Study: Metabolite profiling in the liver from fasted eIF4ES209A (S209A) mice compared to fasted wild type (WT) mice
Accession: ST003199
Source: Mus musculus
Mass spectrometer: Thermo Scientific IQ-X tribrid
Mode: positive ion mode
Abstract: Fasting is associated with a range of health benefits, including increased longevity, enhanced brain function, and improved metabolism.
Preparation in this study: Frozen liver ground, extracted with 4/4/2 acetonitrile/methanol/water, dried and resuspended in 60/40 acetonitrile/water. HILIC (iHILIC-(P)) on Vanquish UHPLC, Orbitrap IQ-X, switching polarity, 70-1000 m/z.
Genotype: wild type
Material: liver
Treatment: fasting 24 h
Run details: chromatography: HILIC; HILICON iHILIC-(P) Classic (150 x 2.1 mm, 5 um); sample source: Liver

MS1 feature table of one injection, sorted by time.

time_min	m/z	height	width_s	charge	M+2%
7.22	538.105	1.2e5	6	-	-
7.22	173.092	1.0e5	9	-	-
7.22	208.074	1.0e5	9	-	-
7.22	174.076	5.8e4	6	-	-
7.22	837.410	4.3e4	6	-	-
7.22	239.139	4.3e4	12	-	-
7.24	122.081	5.4e5	12	-	-
7.24	413.090	3.1e5	7	-	-
7.24	226.180	2.6e5	13	-	-
7.24	87.545	2.3e5	7	-	-
7.24	87.546	1.8e5	7	-	-
7.24	390.109	1.7e5	9	-	-
7.24	189.124	1.4e5	12	-	-
7.24	677.342	1.2e5	9	-	-
7.24	225.087	1.2e5	7	-	-
7.24	77.283	1.2e5	10	-	-
7.24	813.009	9.3e4	10	-	-
7.24	198.043	9.3e4	7	-	-
7.24	245.114	9.2e4	12	-	-
7.24	304.151	8.8e4	6	-	-
7.24	221.092	7.9e4	7	-	-
7.24	206.103	7.8e4	6	-	-
7.24	171.065	6.9e4	6	-	-
7.24	263.124	6.3e4	6	-	-
7.24	261.108	6.2e4	7	-	-
7.24	189.076	6.2e4	6	-	-
7.24	115.123	5.9e4	25	-	-
7.24	182.081	5.6e4	9	-	-
7.24	194.154	5.5e4	10	-	-
7.24	358.198	5.3e4	12	-	-
7.24	109.029	5.2e4	9	-	-
7.24	224.151	4.4e4	9	-	-
7.24	370.247	4.2e4	10	-	-
7.24	289.178	4.2e4	9	-	-
7.24	274.093	4.1e4	6	-	-
7.24	194.118	3.8e4	13	-	-
7.24	288.193	3.6e4	7	-	-
7.27	231.069	5.4e5	7	-	-
7.27	308.092	4.2e5	12	-	-
7.27	97.029	1.8e5	9	-	-
7.27	85.029	1.8e5	10	-	-
7.27	307.114	1.5e5	9	-	-
7.27	77.282	1.5e5	9	-	-
7.27	677.174	1.4e5	6	3	-
7.27	263.106	1.3e5	6	-	-
7.27	114.055	1.3e5	9	-	-
7.27	328.152	1.2e5	7	-	-
7.27	348.141	1.2e5	7	-	-
7.27	345.189	1.2e5	7	-	-
7.27	127.039	1.1e5	10	-	-
7.27	222.097	9.7e4	6	-	-
7.27	813.210	6.9e4	13	-	-
7.27	364.118	6.5e4	9	-	-
7.27	98.060	6.1e4	12	-	-
7.27	234.078	5.3e4	7	-	-
7.27	168.066	3.6e4	7	-	-
7.29	298.097	2.7e5	9	-	-
7.29	233.085	2.3e5	6	-	-
7.29	234.053	1.4e5	7	-	-
7.29	798.601	7.9e4	9	-	-
7.29	665.334	7.3e4	10	-	-
7.29	812.206	5.8e4	9	-	-
7.32	228.098	5.9e5	6	-	-
7.32	170.058	5.8e5	6	-	-
7.32	157.074	5.0e5	7	-	-
7.32	401.215	4.7e5	7	1	-
7.32	261.102	4.6e5	7	-	-
7.32	215.070	4.6e5	7	-	-
7.32	441.184	4.1e5	6	-	-
7.32	318.130	3.8e5	9	-	-
7.32	812.608	3.5e5	7	-	-
7.32	95.060	3.3e5	12	-	-
7.32	374.159	3.0e5	4	-	-
7.32	203.103	2.9e5	7	-	-
7.32	377.123	2.9e5	7	-	-
7.32	246.091	2.6e5	9	-	-
7.32	812.808	2.5e5	7	-	-
7.32	336.087	2.3e5	6	-	-
7.32	798.199	2.1e5	9	-	-
7.32	229.130	2.0e5	6	-	-
7.32	227.114	1.9e5	6	-	-
7.32	970.478	1.9e5	7	-	-
7.32	812.408	1.9e5	10	-	-
7.32	970.365	1.9e5	7	-	-
7.32	112.087	1.8e5	12	-	-
7.32	521.107	1.8e5	6	-	-
7.32	810.133	1.7e5	6	-	-
7.32	315.086	1.4e5	6	-	-
7.32	798.399	1.4e5	10	-	-
7.32	154.134	1.4e5	7	-	-
7.32	83.060	1.3e5	7	-	-
7.32	292.018	1.3e5	9	-	-
7.32	968.698	1.2e5	9	-	-
7.32	324.149	9.6e4	12	-	-
7.32	99.055	9.4e4	21	-	-
7.32	138.066	7.6e4	10	-	-
7.32	665.503	5.9e4	10	-	-
7.34	252.078	4.6e5	7	-	-
7.34	355.111	3.8e5	7	-	-
7.34	127.033	2.7e5	12	-	-
